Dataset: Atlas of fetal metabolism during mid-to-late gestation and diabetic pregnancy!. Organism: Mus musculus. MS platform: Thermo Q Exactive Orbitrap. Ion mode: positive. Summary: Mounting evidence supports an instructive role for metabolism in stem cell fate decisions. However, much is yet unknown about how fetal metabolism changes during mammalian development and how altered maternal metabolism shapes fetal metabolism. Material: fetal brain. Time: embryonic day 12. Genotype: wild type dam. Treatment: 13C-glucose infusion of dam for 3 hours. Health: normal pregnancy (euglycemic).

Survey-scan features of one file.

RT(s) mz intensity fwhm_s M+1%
508 401.2460 2.4e4 221 -
508 279.1175 2.3e4 28 -
508 405.1181 1.9e4 13 -
508 117.0657 1.8e4 41 -
508 471.0874 1.7e4 13 -
508 280.1612 1.3e4 22 -
511 191.0655 2.6e5 22 -
511 168.0285 2.3e5 19 -
511 315.1050 1.3e5 19 -
511 248.0753 1.3e5 22 23
511 195.0158 1.0e5 19 -
511 554.1571 7.6e4 19 -
511 250.0548 7.0e4 19 -
511 228.1950 6.4e4 541 -
511 614.1065 6.0e4 22 33
511 613.1023 5.3e4 19 -
511 850.1034 5.0e4 13 -
511 249.9980 4.6e4 22 -
511 268.0650 4.6e4 22 -
511 422.0339 4.5e4 19 -
511 138.0545 4.3e4 22 -
511 255.0634 4.2e4 22 -
511 382.1468 4.2e4 16 -
511 122.9945 3.9e4 13 -
511 325.1114 3.7e4 22 -
511 247.0471 2.8e4 16 -
511 123.9786 2.8e4 16 -
511 630.1294 2.7e4 13 -
511 841.1020 2.5e4 13 -
511 150.0180 2.4e4 16 -
511 405.0076 2.3e4 13 -
511 128.0703 1.5e4 165 -
514 639.0697 2.3e5 16 22
514 195.0419 1.8e5 22 -
514 212.1039 1.2e5 63 -
514 213.0935 1.1e5 95 -
514 615.1520 9.7e4 19 28
514 257.0410 6.1e4 19 -
514 431.0451 6.1e4 22 -
514 146.0265 5.2e4 22 -
